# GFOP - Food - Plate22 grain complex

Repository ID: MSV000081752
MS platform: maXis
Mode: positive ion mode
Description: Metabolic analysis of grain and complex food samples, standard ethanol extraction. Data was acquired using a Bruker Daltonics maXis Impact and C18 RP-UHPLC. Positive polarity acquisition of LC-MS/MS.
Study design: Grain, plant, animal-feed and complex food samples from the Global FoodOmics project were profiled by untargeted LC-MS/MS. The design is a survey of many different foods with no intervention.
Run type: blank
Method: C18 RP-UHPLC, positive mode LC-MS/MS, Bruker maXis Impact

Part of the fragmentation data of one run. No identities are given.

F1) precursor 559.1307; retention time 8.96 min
strong (>30%): 559.1321
medium (5-30%): 223.0615 224.0639 225.0450 285.0112 287.0091 299.0641 300.0609 301.0564 355.0722 357.0685 358.0694
weak (<5%): 226.0445 302.0515 356.0720 373.0934

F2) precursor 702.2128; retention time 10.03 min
strong (>30%): 223.0640 285.0086 299.0625 355.0699 356.0699 359.0286
medium (5-30%): 149.0457 167.0553 225.0429 281.0500 297.0838 300.0601 341.0159 357.0666 360.0309 371.1002 429.0858 601.5132

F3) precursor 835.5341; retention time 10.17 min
strong (>30%): 184.0729 575.5037 576.5082
medium (5-30%): 239.2372 313.2709 577.5137
weak (<5%): 95.0860 123.1164 137.1320 185.0758 263.2358 337.2708 575.4146 578.5206 832.5864 833.5875

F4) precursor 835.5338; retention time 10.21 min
strong (>30%): 184.0726 575.5036 576.5074
medium (5-30%): 239.2372 263.2363 313.2704 577.5162 578.5186
weak (<5%): 95.0859 123.1150 185.0784 337.2762 833.5948

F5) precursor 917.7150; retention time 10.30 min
strong (>30%): 917.7208
medium (5-30%): 319.2301 600.5051 601.5215 915.7113
weak (<5%): 121.0986 184.0704 261.2172 335.2562 597.4750 599.4997 623.4808 635.4642 637.4816 639.4930 640.5052 877.7112 914.6954

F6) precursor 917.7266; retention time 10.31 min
strong (>30%): 917.7208
medium (5-30%): 319.2205 915.6913
weak (<5%): 184.0737 595.4774 596.4793 597.4869 598.4883 599.5121 601.5103 635.4670 638.4757 639.4986 877.7327

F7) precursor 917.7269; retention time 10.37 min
strong (>30%): 917.7220
medium (5-30%): 915.7118
weak (<5%): 262.2240 319.2263 599.5102 600.4996 601.5216 635.4603 636.4727 637.4816 639.5021 640.4948 914.7017

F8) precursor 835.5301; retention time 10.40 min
strong (>30%): 184.0730 575.5039 576.5074
medium (5-30%): 577.5163 833.6071
weak (<5%): 109.1008 123.1170 185.0752 239.2368 263.2385 313.2727 438.2812 575.4227 578.5229 832.5844

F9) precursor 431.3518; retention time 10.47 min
strong (>30%): 151.0761 165.0559 167.0704
medium (5-30%): 137.0588 165.0920 168.0739 175.0744 179.0690 189.0919 189.1276 191.1105 193.0895 203.1076 207.1005 217.1213 221.1179 429.3183 431.3574

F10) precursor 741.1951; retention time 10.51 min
strong (>30%): 149.0453 184.0725 239.0947 299.0610 359.0293 415.0361
medium (5-30%): 167.0560 225.0414 281.0529 285.0075 300.0615 306.2786 341.0156 344.9715 355.0705 360.0270 416.0366 601.5212

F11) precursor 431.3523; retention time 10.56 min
strong (>30%): 151.0742 165.0530 167.0700
medium (5-30%): 137.0594 165.0912 168.0740 175.0742 177.0924 179.0705 179.1053 181.0852 189.0901 192.0769 193.0844 203.1035 207.1001 221.1170 431.3524

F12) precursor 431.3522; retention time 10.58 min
strong (>30%): 151.0746 167.0702
medium (5-30%): 137.0578 161.0598 165.0545 165.0907 168.0734 175.0747 177.0895 179.0677 179.1040 189.0905 193.0849 203.1056 207.1003 217.1199 221.1163 431.3524

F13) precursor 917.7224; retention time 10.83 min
strong (>30%): 917.7199
medium (5-30%): 319.2227 600.5073 639.4971 915.7048
weak (<5%): 261.2198 317.2076 320.2283 599.5001 601.5157 621.4838 635.4603 636.4775 637.4737 640.4847 913.7065 914.6956

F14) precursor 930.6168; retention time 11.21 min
strong (>30%): 930.6183
medium (5-30%): 533.3263 928.1451
weak (<5%): 87.0424 200.1207 335.1191 475.2875 575.5061 591.3702 595.4748 649.4017 650.4186 707.4533 708.4484 765.4957 824.5363 928.6523

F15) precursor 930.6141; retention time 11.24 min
strong (>30%): 930.6201
medium (5-30%): 533.3340 591.3668 595.4793
weak (<5%): 99.0627 417.2544 604.5450 649.4056 707.4498 823.5496 845.6404 928.6439

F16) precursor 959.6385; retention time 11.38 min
strong (>30%): 959.6379
medium (5-30%): 896.6844
weak (<5%): 229.1413 417.2535 475.2923 591.3677 592.3776 707.4542 957.6440

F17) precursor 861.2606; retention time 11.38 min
strong (>30%): 861.2618
weak (<5%): 467.3057 467.8123 496.3222 496.8347 525.3549 525.8490 554.3727 554.8783 583.4099 641.4333 641.9297

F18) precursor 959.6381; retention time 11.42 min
strong (>30%): 959.6398
medium (5-30%): 649.4127
weak (<5%): 87.0418 99.0812 117.0891 475.2866 765.4995 937.1476 957.1620 957.6725

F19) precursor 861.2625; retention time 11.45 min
strong (>30%): 861.2628
medium (5-30%): 409.2642 438.2938 467.3040 467.8047
weak (<5%): 157.1019 380.2523 389.2491 496.3254 554.3734 554.8650 583.8916 612.4129 641.9473 670.9565 853.5818

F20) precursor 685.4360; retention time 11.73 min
strong (>30%): 685.4362

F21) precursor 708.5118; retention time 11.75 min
strong (>30%): 495.2667 551.3278 552.3281 607.3925 608.3956 663.4539 664.4579
medium (5-30%): 439.2028 496.2697 553.3341 609.4008 665.4639 705.8031
weak (<5%): 440.2013 607.3107 607.7145 666.4731

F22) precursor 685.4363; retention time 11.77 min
strong (>30%): 685.4358

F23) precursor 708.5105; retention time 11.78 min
strong (>30%): 495.2665 551.3293 552.3317 607.3917 608.3935 663.4540 664.4570
medium (5-30%): 439.2028 496.2669 553.3372 609.3986 665.4614
weak (<5%): 363.1760 383.1404 440.2077 497.2740 708.5100

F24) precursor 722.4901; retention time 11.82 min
strong (>30%): 685.4360 686.4370
medium (5-30%): 495.2658 551.3302 601.5206 607.3917 608.3989 623.4984 663.4478
weak (<5%): 120.9661 439.2087 496.2710 552.3300 609.3978 624.5084 664.4541 687.4418

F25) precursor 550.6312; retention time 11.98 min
strong (>30%): 550.6293

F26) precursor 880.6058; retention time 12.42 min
strong (>30%): 880.6077
medium (5-30%): 467.3058 583.3922
weak (<5%): 380.2405 409.2657 409.7708 438.2964 496.3279 525.3499 525.8500 554.3774 554.8733 583.8835

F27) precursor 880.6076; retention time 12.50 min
strong (>30%): 880.6085
medium (5-30%): 466.2993 554.3710 554.8670
weak (<5%): 99.0797 380.2498 409.7713 496.3338 525.8529 555.3768

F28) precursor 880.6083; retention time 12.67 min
strong (>30%): 880.6077
medium (5-30%): 380.2481 438.2861 467.3067 496.3282
weak (<5%): 273.1983 313.1988 409.7663 438.7911 496.8373 525.3519 853.5842

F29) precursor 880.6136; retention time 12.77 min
strong (>30%): 880.6107
weak (<5%): 612.4136
